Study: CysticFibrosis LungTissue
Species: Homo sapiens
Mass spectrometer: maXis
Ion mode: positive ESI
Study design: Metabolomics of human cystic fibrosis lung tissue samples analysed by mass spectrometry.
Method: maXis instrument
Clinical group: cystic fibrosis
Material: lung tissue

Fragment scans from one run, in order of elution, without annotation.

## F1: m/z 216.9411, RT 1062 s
115.0073(40.9);
128.9878(36.5);
134.9448(31.6);
139.0502(30.7);
145.0112(40.9);
145.0602(30.2);
146.0439(27.6);
148.0568(26.2);
157.9606(30.7);
159.0506(50.7);
168.0547(95.6);
185.0664(26.7);
190.0719(100.0);
191.9427(43.6);
192.9406(47.6);
196.9558(27.6);
198.9612(28.0);
202.9325(29.3);
203.0162(26.2);
203.9492(27.6);
209.9566(46.7);
215.1304(58.6)

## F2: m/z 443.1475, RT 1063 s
278.9158(7.3);
302.8883(8.1);
312.9495(7.3);
339.3855(7.5);
364.9233(9.8);
365.3412(7.3);
368.9001(7.5);
385.1463(65.0);
386.1485(12.4);
388.8898(8.0);
391.9303(7.4);
394.0113(7.5);
394.1652(7.5);
395.3977(7.3);
399.9850(7.3);
421.4713(7.5);
425.8403(7.4);
428.8560(9.0);
440.9151(8.3);
441.1338(14.7);
441.4538(7.8);
443.1489(100.0)

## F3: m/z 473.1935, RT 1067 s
211.0775(8.7);
229.1515(12.0);
283.1084(9.5);
328.1477(9.0);
338.8948(8.0);
353.7902(8.0);
371.1760(11.2);
376.8550(8.4);
379.1497(8.3);
381.2625(8.6);
394.8623(9.8);
395.2909(9.0);
408.8568(8.8);
411.0346(9.0);
423.9975(9.5);
430.8923(11.6);
436.1022(8.6);
450.5396(8.8);
457.8061(8.8);
465.4738(9.1);
466.3148(9.4);
473.1968(100.0)

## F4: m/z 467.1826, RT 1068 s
136.0758(8.8);
182.0853(8.5);
189.0408(7.7);
233.0737(19.2);
277.0963(12.7);
329.8883(8.3);
338.9046(6.7);
350.8625(7.2);
351.8409(7.1);
357.9422(6.2);
362.9575(6.9);
364.1907(6.9);
389.8039(6.8);
392.8168(8.9);
426.8294(7.9);
428.8513(11.4);
429.8556(9.0);
460.3409(6.4);
460.7888(6.5);
464.8799(6.0);
465.1252(16.8);
467.1840(100.0)

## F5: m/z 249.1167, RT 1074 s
100.9898(6.6);
139.0560(9.0);
145.0175(4.0);
145.9516(4.7);
152.0503(3.5);
161.0669(6.4);
172.9698(7.9);
174.0729(3.8);
182.9361(5.8);
183.0779(9.0);
189.0382(5.4);
196.0872(4.8);
196.9188(5.4);
205.0936(12.1);
207.0557(4.5);
214.9168(4.3);
214.9489(5.4);
227.1048(5.7);
233.0663(7.2);
234.9426(3.9);
241.8935(3.5);
249.1179(100.0)

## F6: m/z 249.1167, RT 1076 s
104.0334(2.6);
141.0419(2.6);
145.0198(8.0);
149.0433(3.8);
155.9195(3.5);
161.0655(7.4);
172.9663(4.2);
173.9653(2.8);
182.9362(4.0);
183.0761(3.1);
187.9362(2.8);
189.0431(6.4);
203.9479(3.3);
207.0568(5.9);
214.9180(3.7);
215.9118(3.9);
216.9418(2.8);
223.9459(2.5);
227.1076(7.4);
230.9416(2.8);
233.0739(14.2);
249.1183(100.0)

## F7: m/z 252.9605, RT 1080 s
128.9859(9.8);
158.9294(13.6);
163.9668(12.0);
172.9694(12.2);
176.9086(11.3);
179.1112(10.6);
195.9136(11.4);
198.9299(24.4);
200.9187(9.8);
202.9529(10.6);
208.9292(8.1);
212.9171(11.2);
216.9426(40.5);
217.9429(9.8);
221.9285(10.6);
222.0650(8.7);
230.9272(9.2);
231.0680(8.1);
234.9512(100.0);
235.9566(18.8);
239.9381(10.0);
252.9609(26.6)

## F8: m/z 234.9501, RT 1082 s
110.9811(32.4);
140.9202(27.2);
173.0830(22.0);
173.9315(28.2);
175.9314(22.7);
176.9396(27.8);
179.1086(23.6);
182.9411(34.9);
191.9422(44.7);
195.9436(22.0);
198.9308(100.0);
199.9251(26.5);
200.9485(62.1);
203.9187(26.2);
204.9316(33.3);
208.9235(33.7);
212.9227(25.6);
214.9169(30.8);
215.9150(23.6);
216.9442(84.5);
221.9365(30.1);
231.0701(32.4)

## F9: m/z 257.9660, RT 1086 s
133.9780(15.7);
134.9442(9.7);
140.9160(9.1);
158.0543(6.7);
158.9269(7.0);
171.9337(9.5);
198.9299(40.9);
199.9238(7.2);
200.9333(8.3);
208.9234(8.7);
212.9199(23.6);
214.9175(16.8);
216.9389(43.6);
220.9184(6.8);
232.9269(10.9);
234.9511(100.0);
235.9598(17.4);
236.9533(8.8);
239.9684(8.7);
248.9448(7.4);
250.9375(7.4);
252.9586(18.7)

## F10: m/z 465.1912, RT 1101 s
349.1854(12.3);
350.1891(4.1);
407.1913(61.9);
408.1945(13.1);
409.1945(2.9);
465.1970(100.0)

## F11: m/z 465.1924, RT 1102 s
349.1854(14.9);
350.1900(3.1);
407.1913(71.6);
408.1943(13.2);
465.1966(100.0)

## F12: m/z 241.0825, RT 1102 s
117.0421(7.5);
126.0455(12.0);
139.0497(21.5);
145.0150(5.4);
146.0385(8.3);
155.0470(7.6);
161.0634(30.6);
168.0585(8.2);
170.0500(7.0);
174.9975(7.6);
175.9319(5.5);
181.0611(12.0);
183.0762(10.3);
190.0684(18.9);
199.9153(6.6);
203.0772(16.1);
208.0302(9.1);
212.0779(15.9);
218.0830(17.4);
219.9652(7.9);
230.9351(6.9);
241.0849(100.0)

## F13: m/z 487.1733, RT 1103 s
314.8604(12.0);
332.8668(11.1);
334.8708(8.6);
350.8755(15.7);
368.8916(22.8);
374.8273(18.9);
392.8323(11.6);
393.8312(8.4);
410.8393(26.2);
428.8578(16.3);
429.1743(42.2);
429.8491(11.1);
430.1725(8.9);
430.8490(18.0);
431.1570(8.3);
446.8623(51.2);
447.8703(9.2);
464.8836(30.0);
465.8699(14.8);
466.8727(11.7);
484.8324(9.9);
487.1760(100.0)

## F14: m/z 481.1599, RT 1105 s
159.0340(7.9);
189.0448(6.6);
233.0645(9.6);
247.0754(6.7);
265.0964(8.1);
275.9981(6.3);
277.0978(17.0);
306.8491(5.9);
321.1299(7.7);
336.3850(5.5);
369.8658(6.8);
379.1237(6.0);
390.7581(5.5);
405.1707(6.3);
410.3899(5.9);
419.1764(5.6);
423.1518(14.1);
427.4761(5.7);
451.8445(6.3);
454.4558(6.3);
460.8783(6.0);
481.1662(100.0)

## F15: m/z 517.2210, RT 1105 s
136.0790(6.1);
239.0915(5.9);
265.1024(9.4);
340.9144(11.6);
377.3864(6.7);
405.1947(7.1);
415.0995(7.1);
431.0722(6.7);
434.1737(8.5);
437.2987(7.2);
440.0220(7.2);
443.1889(7.7);
447.8470(6.8);
455.7919(7.6);
461.4877(6.1);
467.7456(8.6);
476.1817(6.3);
498.4979(10.4);
498.8040(7.4);
500.8130(7.0);
507.4953(15.8);
517.2203(100.0)

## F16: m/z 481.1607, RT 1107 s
177.0455(8.3);
193.1009(6.4);
233.0673(19.9);
247.0880(7.7);
265.0979(7.1);
291.1096(11.4);
298.1596(6.9);
301.8995(6.7);
338.1889(6.0);
359.8970(6.8);
388.9173(6.0);
391.8674(6.5);
405.1523(6.6);
417.8466(8.4);
423.1553(18.3);
424.1671(7.2);
426.4575(6.2);
442.3608(6.1);
443.1766(6.1);
452.8350(6.7);
460.4859(6.8);
481.1632(100.0)

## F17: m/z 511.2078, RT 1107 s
207.0512(20.4);
233.0652(10.2);
251.0862(9.3);
277.0995(31.3);
291.0990(11.4);
351.1551(9.8);
354.7820(8.7);
405.7914(9.5);
411.6960(9.0);
413.8288(8.6);
415.1443(8.9);
423.1874(12.0);
431.1839(10.8);
435.8076(10.4);
436.8667(8.9);
439.7845(16.6);
458.7921(11.2);
462.8226(10.4);
479.4667(10.1);
490.7775(9.2);
509.1545(12.1);
511.2122(100.0)

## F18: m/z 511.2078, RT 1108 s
207.0516(9.7);
226.8827(6.2);
233.0712(12.8);
251.0766(7.0);
277.0945(18.2);
322.8676(6.3);
354.6620(5.9);
368.1242(5.7);
375.8546(7.8);
379.1535(5.8);
387.0256(7.1);
401.8399(5.7);
405.4669(5.8);
409.1636(11.8);
409.2911(5.8);
410.0999(7.0);
436.8540(6.5);
453.2032(9.7);
458.9170(5.8);
492.8499(6.2);
498.4710(8.4);
511.2128(100.0)

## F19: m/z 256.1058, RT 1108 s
110.0451(5.0);
145.0198(5.4);
146.0413(5.8);
161.0639(10.3);
189.0372(11.3);
198.9293(8.3);
203.0708(9.2);
205.0923(8.1);
212.9196(5.3);
213.9315(6.5);
214.9176(8.0);
216.9409(18.5);
217.9467(5.9);
225.0832(5.6);
227.1023(10.6);
230.9299(5.2);
232.9235(7.0);
233.0718(5.7);
234.9509(20.7);
236.9424(6.4);
252.9507(5.1);
256.1083(100.0)

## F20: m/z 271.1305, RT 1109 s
139.0558(8.8);
161.0643(17.8);
196.0850(11.1);
203.0615(9.2);
205.0951(11.0);
207.0517(11.8);
223.9782(7.9);
224.9095(8.3);
226.9036(6.8);
227.1064(9.6);
233.0694(26.0);
233.8945(7.9);
235.0251(8.8);
236.2062(7.1);
239.9437(7.4);
246.9187(7.6);
249.1311(7.0);
251.0765(19.5);
253.9283(7.3);
260.9123(17.5);
266.1230(8.1);
271.1294(100.0)

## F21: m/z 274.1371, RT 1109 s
152.9514(11.3);
158.9269(7.7);
180.9508(10.8);
198.9319(44.9);
199.9280(9.2);
214.9157(7.4);
216.9407(43.9);
217.9416(7.8);
230.9307(8.3);
232.9318(7.0);
234.9516(100.0);
235.9478(13.7);
239.9564(8.6);
252.9632(14.2);
253.9571(6.8);
257.9678(25.6);
258.9347(7.4);
258.9619(6.4);
261.9142(8.5);
269.9178(14.1);
272.1320(13.0);
274.1406(32.9)

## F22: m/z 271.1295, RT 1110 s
145.0161(5.7);
161.0638(7.6);
177.9182(3.6);
183.0782(5.9);
189.0459(5.2);
192.9404(3.3);
205.0944(6.6);
207.0569(8.5);
227.1086(5.4);
231.9208(3.4);
232.9288(4.1);
233.0663(4.3);
234.0724(5.9);
237.0782(6.2);
240.9633(3.6);
249.1162(6.7);
250.9358(4.2);
251.0811(3.4);
251.9493(3.8);
260.9119(3.4);
262.9143(3.9);
271.1324(100.0)

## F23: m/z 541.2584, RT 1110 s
95.9766(8.1);
264.8762(8.1);
320.8849(8.3);
329.3918(8.3);
354.0487(8.9);
392.8278(11.8);
404.4312(8.3);
410.8338(8.9);
411.8345(10.8);
428.8627(8.1);
431.1719(8.7);
446.8644(25.0);
455.7798(8.3);
464.8751(15.7);
466.7706(8.3);
480.4837(9.3);
498.4921(51.7);
498.9934(12.5);
507.4980(32.3);
510.0050(8.8);
516.5052(14.7);
541.2618(100.0)

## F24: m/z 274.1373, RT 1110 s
126.0469(6.3);
198.9294(27.3);
214.9163(11.5);
216.9432(41.9);
217.9338(10.0);
230.9339(8.5);
231.9601(6.6);
232.9257(8.8);
234.9535(100.0);
235.9481(11.6);
239.9441(11.9);
242.8930(8.5);
246.0856(7.3);
250.9360(7.8);
252.9633(26.9);
253.0708(10.2);
257.9689(44.3);
260.9120(7.1);
265.1351(6.5);
269.9196(14.1);
272.1376(11.8);
274.1380(41.9)

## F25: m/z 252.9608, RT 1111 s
145.0153(10.0);
151.9680(9.6);
163.0296(11.9);
163.9687(9.7);
174.9883(9.3);
177.0446(11.7);
183.9356(14.3);
198.9297(30.8);
205.0896(17.7);
207.0520(12.4);
214.9185(18.6);
216.9405(50.5);
221.9291(14.9);
230.9324(16.1);
232.9303(11.2);
233.0741(25.4);
234.9507(100.0);
235.9520(17.2);
236.9509(15.0);
239.9379(14.3);
240.9393(13.0);
252.9627(21.7)

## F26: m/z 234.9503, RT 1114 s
120.9544(8.2);
140.9167(8.1);
152.9568(8.7);
154.9997(7.9);
158.9290(8.3);
161.9674(7.9);
164.9235(12.8);
173.9380(8.5);
180.9234(13.1);
191.9418(10.0);
195.9199(8.1);
196.9102(11.8);
198.9296(42.2);
198.9702(8.3);
199.9304(15.4);
200.9454(15.8);
213.9268(10.9);
216.9460(43.5);
221.9420(9.4);
222.9484(12.7);
231.9449(9.1);
234.9509(100.0)

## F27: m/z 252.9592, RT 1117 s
136.9447(9.3);
154.9565(13.7);
155.9766(8.5);
158.9283(16.0);
168.8997(8.4);
172.9659(12.4);
186.9225(8.4);
192.0279(8.8);
198.9315(26.5);
199.9345(17.3);
212.9497(8.6);
213.9209(16.2);
214.9181(10.5);
216.9416(49.2);
221.9382(9.8);
222.9208(9.0);
227.1108(8.5);
234.9519(100.0);
236.9531(18.3);
239.9350(11.2);
250.9308(9.3);
252.9597(22.6)

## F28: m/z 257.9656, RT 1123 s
115.9719(7.9);
133.9817(13.2);
158.9238(14.0);
198.9313(78.8);
199.9230(10.9);
200.9354(9.0);
208.9276(10.1);
212.9170(10.8);
214.9119(14.2);
216.9403(51.6);
217.9421(13.4);
230.9272(11.9);
232.9283(21.0);
234.9523(100.0);
235.9476(8.6);
236.0238(10.8);
236.9459(20.2);
238.9523(8.9);
248.9485(10.9);
250.9554(12.9);
252.9636(21.1);
253.9612(8.1)

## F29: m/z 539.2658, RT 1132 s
392.8470(7.2);
410.8356(15.8);
428.8601(20.8);
433.9455(7.1);
439.5097(7.5);
440.8194(7.2);
445.8050(8.5);
446.8708(8.9);
451.5070(7.2);
464.8842(12.5);
465.1526(8.2);
479.5149(8.3);
481.2617(37.2);
481.5022(11.8);
482.2668(14.6);
489.4866(13.0);
498.4943(26.7);
498.8178(7.0);
498.9962(9.9);
507.5078(22.6);
507.9959(8.8);
539.2687(100.0)

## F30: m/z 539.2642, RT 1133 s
129.1000(2.0);
350.8756(3.5);
368.8889(1.5);
374.8198(2.9);
392.8284(4.7);
410.8384(2.0);
414.1490(1.7);
428.8574(4.2);
446.8588(2.7);
450.2873(1.5);
453.0083(1.7);
464.8772(1.5);
480.4790(1.6);
481.2626(20.4);
482.2616(3.6);
483.2669(2.8);
485.4764(1.6);
498.4925(3.8);
498.9761(2.3);
507.4991(3.2);
516.4804(1.6);
539.2672(100.0)

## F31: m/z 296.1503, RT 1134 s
184.0916(4.5);
194.9095(5.6);
204.9271(3.0);
212.9255(7.8);
214.9182(8.6);
227.0149(4.0);
230.9286(5.2);
232.9326(6.3);
233.0759(4.8);
239.9331(3.9);
245.7896(4.9);
255.9637(4.5);
258.9144(5.2);
260.9062(4.4);
261.9031(3.1);
269.9289(3.3);
270.9274(4.0);
273.9566(5.4);
281.8966(3.2);
292.0636(4.5);
294.0751(4.2);
296.1546(100.0)

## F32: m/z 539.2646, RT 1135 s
120.0804(0.6);
319.1296(0.6);
345.1613(0.6);
410.8297(0.7);
428.8474(1.4);
437.2274(1.2);
446.8568(0.8);
464.8682(1.1);
480.4785(0.7);
481.2609(19.2);
482.2687(4.3);
483.2644(0.6);
489.9781(0.6);
498.4853(1.1);
499.0134(1.0);
510.0005(1.3);
537.0174(0.6);
539.2687(100.0)

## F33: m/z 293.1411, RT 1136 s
145.0184(4.0);
161.0660(9.1);
163.0243(8.8);
189.0419(7.2);
227.0982(4.7);
230.9242(7.7);
233.0731(8.0);
243.0759(5.0);
246.1137(5.0);
249.1195(4.7);
250.9356(6.8);
251.0878(8.6);
257.9240(5.8);
258.9107(7.0);
269.9156(7.8);
271.1280(6.5);
274.8437(4.4);
276.9903(5.4);
277.0942(16.0);
278.9334(4.7);
284.0764(4.8);
293.1439(100.0)

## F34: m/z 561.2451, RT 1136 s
195.0565(6.5);
226.1290(7.1);
287.1429(6.0);
303.8305(8.4);
319.7071(7.7);
413.8130(6.7);
420.1218(6.5);
428.8319(6.0);
449.5280(7.7);
454.3039(7.4);
461.8416(9.3);
465.0712(6.6);
474.1664(9.1);
476.7675(8.4);
484.8674(6.6);
487.1434(5.8);
487.6733(6.7);
493.4507(6.7);
522.8161(6.8);
523.8018(4.8);
527.4404(6.4);
561.2487(100.0)

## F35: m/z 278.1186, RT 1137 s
145.0197(10.2);
146.0418(14.4);
155.0495(10.8);
161.0635(16.6);
168.0557(11.5);
180.9468(19.9);
183.0764(10.2);
198.9287(18.4);
198.9581(17.4);
199.9265(10.3);
203.0733(10.1);
213.9197(10.7);
216.9420(32.3);
218.9379(10.0);
227.1044(12.2);
230.9299(10.1);
234.9512(78.3);
242.9177(10.6);
252.9645(17.5);
257.9653(11.0);
276.0810(10.4);
278.1221(100.0)

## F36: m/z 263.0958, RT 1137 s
130.0454(8.4);
139.0528(11.8);
140.0542(6.9);
146.0428(14.5);
159.0427(14.8);
168.0583(11.3);
181.0595(11.0);
190.0695(9.8);
194.9105(8.8);
203.0757(20.9);
212.0833(16.3);
215.0605(11.8);
225.0884(21.9);
231.9366(9.1);
232.9325(9.2);
233.9355(7.2);
234.0985(15.9);
234.9452(9.7);
240.0953(11.1);
244.9372(11.0);
261.1236(8.5);
263.0970(100.0)

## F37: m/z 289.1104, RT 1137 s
139.9384(5.5);
158.0867(6.5);
166.9313(6.2);
189.0375(14.1);
193.9463(11.4);
220.9390(8.5);
233.0719(8.9);
234.9614(6.2);
235.9488(5.7);
247.0836(7.3);
251.0852(7.5);
251.9034(7.8);
253.9730(7.4);
256.9186(6.5);
258.9364(6.5);
259.0914(5.8);
260.9143(7.0);
269.8956(6.9);
275.0776(7.6);
276.2495(6.9);
280.9118(6.9);
289.1124(100.0)

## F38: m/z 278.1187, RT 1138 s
115.0153(5.6);
126.0425(6.1);
139.0523(8.6);
146.0426(10.4);
161.0636(6.6);
168.0532(8.5);
174.0712(6.3);
183.0766(14.9);
189.0413(8.6);
194.9106(7.9);
198.9306(21.1);
199.9297(8.2);
212.9209(7.2);
216.9422(21.9);
227.1045(10.7);
234.9529(68.2);
235.9508(7.2);
236.9446(12.9);
252.9608(7.9);
257.9689(16.8);
258.9648(7.4);
278.1213(100.0)

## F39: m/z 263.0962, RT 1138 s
126.0437(7.4);
137.0343(6.7);
139.0498(11.1);
146.0409(24.9);
152.0624(6.8);
159.0471(11.1);
161.0647(9.1);
162.0661(9.4);
168.0523(6.9);
177.0395(9.6);
181.0595(11.2);
203.0771(28.9);
212.0793(7.5);
225.0886(15.8);
226.9349(11.1);
233.0673(11.4);
234.0982(15.5);
240.0891(6.3);
241.0891(7.8);
244.9270(9.1);
247.0941(6.8);
263.0974(100.0)

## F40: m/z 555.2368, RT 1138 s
132.0978(6.8);
171.1076(6.1);
189.0419(5.0);
207.0571(7.3);
247.0838(7.1);
302.0933(8.7);
341.4033(6.8);
360.8673(6.4);
377.8273(6.4);
404.8019(6.7);
441.0992(7.1);
464.9083(6.8);
466.8651(6.4);
468.3527(7.1);
482.1307(6.7);
488.7891(7.0);
498.8179(6.5);
509.0393(5.9);
516.3059(5.8);
522.7615(6.6);
553.1778(9.1);
555.2375(100.0)

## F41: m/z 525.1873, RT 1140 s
120.0838(10.1);
177.0454(14.2);
189.0444(16.7);
203.0637(13.1);
233.0745(14.2);
247.0833(11.0);
251.0926(15.2);
335.1335(9.7);
358.3644(13.9);
365.1490(13.1);
372.8590(10.9);
380.1772(9.7);
414.8860(9.7);
423.1992(10.4);
427.8378(14.3);
446.8714(11.6);
447.3098(10.0);
454.4655(10.0);
454.8174(10.6);
467.1808(30.2);
469.1817(11.0);
525.1923(100.0)

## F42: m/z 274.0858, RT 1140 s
133.0834(7.0);
180.9521(9.9);
194.9041(9.8);
198.9307(20.5);
199.9302(8.3);
204.9305(6.8);
212.9214(11.1);
216.9427(38.4);
217.9438(6.8);
232.9283(6.0);
233.0740(8.3);
234.9529(100.0);
235.9467(11.1);
236.9541(7.8);
252.9673(11.0);
257.9676(28.3);
258.9702(6.1);
260.9182(20.7);
263.9164(5.5);
269.9235(8.6);
270.9161(7.2);
274.0870(28.6)

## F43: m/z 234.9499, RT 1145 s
140.9164(10.4);
155.9198(14.5);
158.9259(10.0);
158.9828(14.1);
164.9282(21.9);
168.9247(10.9);
173.9301(22.2);
176.9409(9.0);
180.9139(13.0);
191.9473(12.6);
193.9501(12.1);
198.9311(55.0);
199.9393(9.0);
200.9449(15.9);
201.9659(12.4);
208.9308(11.2);
209.9487(12.5);
213.9175(10.2);
216.9401(40.8);
222.9431(10.9);
232.9649(9.2);
234.9515(100.0)

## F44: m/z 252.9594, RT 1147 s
146.9486(6.1);
158.9246(9.8);
163.9577(9.3);
169.9372(6.5);
172.9648(10.2);
176.8997(8.7);
195.9098(11.1);
198.9286(23.5);
200.9360(6.1);
212.9190(6.3);
213.9227(8.1);
214.9200(12.1);
216.9419(53.1);
217.9331(7.4);
219.9486(5.6);
230.9286(28.3);
232.9290(7.4);
234.9503(100.0);
235.9453(6.6);
239.9367(11.1);
248.9429(7.8);
252.9576(14.6)

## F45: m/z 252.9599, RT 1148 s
158.9279(10.7);
163.9663(11.8);
172.9689(12.1);
174.9791(10.8);
185.9064(12.1);
194.9141(8.6);
198.9293(47.5);
200.9264(11.0);
203.9135(11.7);
205.9104(10.7);
212.9210(16.8);
214.9173(23.4);
216.9408(28.5);
217.9364(11.4);
221.9212(15.8);
230.9272(27.4);
232.9363(11.7);
234.9522(100.0);
235.9555(12.7);
236.9416(18.9);
239.9373(11.7);
248.9519(12.8)

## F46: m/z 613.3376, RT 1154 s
160.0451(6.8);
323.3828(7.6);
337.4000(7.4);
350.8985(6.7);
498.7870(7.0);
523.8077(6.9);
537.7596(6.7);
539.7724(4.7);
547.2154(8.1);
547.4340(7.3);
562.0908(6.8);
580.4327(6.8);
613.3386(100.0)

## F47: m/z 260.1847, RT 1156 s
106.9630(8.1);
115.9721(8.5);
133.9807(16.4);
142.9823(9.5);
144.1005(18.0);
163.9675(7.7);
182.9819(8.4);
198.9272(23.5);
199.9334(9.2);
200.9239(7.0);
201.1122(18.9);
212.9208(9.5);
216.9437(28.7);
218.9375(7.0);
230.9353(12.6);
234.9533(60.4);
236.9554(8.1);
244.9345(13.5);
252.9478(12.8);
254.9446(6.5);
257.9727(7.9);
260.1854(100.0)

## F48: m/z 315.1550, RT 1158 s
161.0614(13.5);
193.8895(11.8);
196.0883(11.2);
228.9303(12.9);
230.8885(14.6);
249.9100(17.1);
264.8741(11.6);
268.2361(12.7);
270.0006(11.8);
276.9082(24.9);
277.0952(12.7);
277.9071(14.8);
282.9218(11.4);
283.9092(12.3);
291.9144(16.1);
293.1385(16.9);
294.9198(21.3);
295.2596(12.7);
297.9200(12.7);
306.9091(11.8);
312.9253(21.6);
315.1561(100.0)

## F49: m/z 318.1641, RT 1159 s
183.9056(2.0);
187.8822(2.0);
198.0867(1.9);
203.9128(2.1);
212.9206(2.3);
230.9531(1.9);
232.8818(1.9);
232.9409(3.3);
241.9495(1.9);
261.9201(2.1);
268.9235(2.1);
269.9123(2.0);
270.9749(2.1);
273.8889(1.9);
281.8887(2.0);
289.8932(2.4);
295.1400(2.1);
299.9023(3.7);
308.3841(1.9);
315.6568(4.9);
316.1613(2.7);
318.1675(100.0)

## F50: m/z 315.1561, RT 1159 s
161.0811(8.0);
182.0645(8.3);
183.0735(8.8);
186.9202(11.9);
196.0791(9.1);
212.9133(8.7);
222.8376(8.0);
233.0644(10.5);
260.8793(9.0);
268.9007(8.4);
276.9126(10.9);
277.0982(17.8);
277.8952(14.0);
278.9071(8.4);
281.9060(14.4);
290.9014(12.6);
291.9206(8.3);
293.1399(8.7);
294.9172(23.5);
295.9182(9.8);
312.9346(24.7);
315.1556(100.0)

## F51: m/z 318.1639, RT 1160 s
187.1526(1.7);
194.0086(1.7);
225.0423(1.9);
236.9285(1.9);
241.9441(3.2);
242.9140(1.7);
247.9052(1.6);
249.9088(1.9);
265.9713(1.9);
271.1255(1.7);
272.8765(1.8);
275.3320(1.7);
278.9070(1.6);
281.9088(1.6);
287.1444(1.7);
287.9198(1.7);
294.9157(3.3);
305.2395(1.9);
307.9025(2.6);
315.1547(3.5);
316.1615(1.9);
318.1666(100.0)

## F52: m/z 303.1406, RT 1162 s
134.9421(11.9);
164.0390(8.5);
221.9276(12.1);
227.8840(19.7);
230.9245(16.1);
231.9303(9.0);
234.9162(9.5);
236.9049(9.0);
237.8708(9.4);
243.8955(16.1);
245.8976(32.5);
251.9133(10.9);
254.0685(10.9);
261.9120(18.0);
263.9086(54.5);
264.9090(10.0);
268.9094(10.6);
276.9162(12.7);
278.9430(9.7);
281.9126(23.0);
286.9327(11.9);
303.1403(100.0)

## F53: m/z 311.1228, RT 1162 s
195.0485(7.5);
214.9320(7.8);
233.0766(14.5);
234.0880(7.6);
248.9144(8.3);
250.9157(18.7);
251.9529(8.9);
260.9108(14.7);
261.9243(7.7);
268.9160(9.9);
274.8870(7.7);
276.9047(12.8);
277.1827(7.5);
283.8959(7.7);
286.9258(12.3);
290.8973(13.3);
291.8954(11.9);
294.9217(15.0);
298.9169(7.6);
299.9084(9.6);
300.8925(8.7);
311.1269(100.0)

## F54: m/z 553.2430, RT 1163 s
362.1717(2.7);
385.8133(2.5);
389.1727(2.6);
399.8189(2.5);
422.7627(3.4);
437.2345(7.3);
438.2534(4.4);
451.2105(3.0);
452.7967(2.5);
456.1281(2.5);
458.0962(2.5);
474.4739(3.7);
483.7895(2.6);
486.1512(2.6);
490.1353(3.6);
492.4665(2.6);
495.0332(2.7);
495.2434(36.5);
496.2502(15.4);
497.2363(4.1);
519.7386(2.5);
553.2442(100.0)

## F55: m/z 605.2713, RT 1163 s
219.0872(6.5);
232.1783(6.9);
317.1210(9.0);
318.0599(7.0);
389.8907(6.9);
443.0769(12.4);
447.3935(6.5);
485.1785(6.6);
506.2784(6.9);
516.7862(6.6);
517.3165(6.8);
526.7878(7.2);
527.8958(6.9);
528.7597(7.4);
530.0144(6.5);
543.7282(7.1);
548.7792(11.9);
552.8387(7.2);
562.2874(11.0);
567.8058(4.8);
575.0995(6.9);
605.2697(100.0)

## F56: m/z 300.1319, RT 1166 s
120.0291(5.8);
121.0353(5.9);
133.0356(12.8);
159.0510(5.7);
161.0654(9.6);
164.9644(6.0);
174.0719(6.1);
194.9099(12.9);
203.0692(6.1);
212.9173(6.8);
227.1014(7.3);
248.8850(6.0);
249.1161(9.2);
257.2549(7.3);
258.2621(5.7);
269.9154(9.5);
270.9178(6.9);
271.1384(5.9);
277.0972(7.6);
290.8985(9.9);
298.1016(7.8);
300.1341(100.0)

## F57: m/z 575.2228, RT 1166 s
311.9167(6.0);
351.3754(5.1);
401.8645(5.3);
421.3332(5.7);
460.3073(5.5);
475.8237(8.0);
478.1839(5.2);
481.8385(4.9);
486.7475(5.0);
495.7857(3.9);
497.7783(4.5);
499.1290(9.1);
500.2263(5.0);
508.7972(5.5);
509.7813(5.0);
517.2224(14.3);
518.2209(18.7);
519.2335(3.9);
528.6559(5.1);
561.2993(6.5);
573.7112(4.4);
575.2292(100.0)

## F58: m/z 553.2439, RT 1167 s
437.2312(4.6);
438.2431(1.2);
495.2425(30.2);
496.2440(6.3);
497.2467(1.7);
553.2476(100.0)

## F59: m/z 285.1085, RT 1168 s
146.0434(28.1);
152.0661(9.3);
159.0459(26.5);
161.0630(14.5);
168.0569(23.1);
181.0655(15.3);
183.0840(12.7);
222.0397(8.7);
224.8940(12.0);
225.9257(9.0);
226.9253(10.1);
234.0854(8.2);
243.8980(8.6);
245.0264(10.0);
247.1004(8.3);
248.0983(9.3);
251.9147(19.4);
258.9079(13.2);
260.9128(10.1);
262.1016(14.2);
283.1283(21.3);
285.1104(100.0)

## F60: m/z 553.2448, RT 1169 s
437.2341(5.0);
495.2429(50.2);
496.2448(10.9);
497.2419(3.2);
553.2481(100.0)

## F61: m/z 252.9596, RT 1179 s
156.9804(11.4);
158.9285(13.0);
165.9201(8.4);
172.9691(10.9);
177.8938(9.2);
183.9155(7.8);
185.9277(9.9);
191.9323(8.6);
198.9299(49.2);
200.9447(14.4);
212.9217(15.0);
213.9222(11.7);
214.9208(11.1);
216.9430(62.1);
217.9330(8.1);
221.9263(8.8);
230.9273(11.0);
231.9313(11.7);
234.9514(100.0);
235.9530(23.0);
239.9347(17.7);
252.9592(18.8)

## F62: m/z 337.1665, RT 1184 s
174.0623(15.5);
218.0937(16.3);
233.0755(21.1);
237.0202(16.3);
261.8885(15.8);
276.9072(39.4);
277.9129(16.8);
278.9028(34.8);
288.8954(23.3);
293.8979(16.5);
294.9174(49.9);
296.9152(34.3);
299.9235(21.8);
308.9117(21.3);
311.9038(16.3);
312.9326(37.1);
313.9196(25.8);
314.9362(17.5);
317.9339(23.3);
319.9347(17.3);
331.8974(15.8);
337.1696(100.0)

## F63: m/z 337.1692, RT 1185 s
240.1032(31.0);
251.9084(24.6);
258.8940(23.5);
269.8893(22.1);
272.8824(44.1);
276.9089(79.7);
277.9132(28.8);
286.2117(21.7);
294.9184(100.0);
295.9131(51.6);
296.9213(28.1);
297.8973(32.7);
299.9206(31.3);
306.9077(23.5);
312.9275(44.1);
317.9442(23.8);
318.8990(26.7);
320.9113(22.1);
322.8932(46.3);
329.8865(23.1);
335.1615(22.8);
337.1673(93.3)
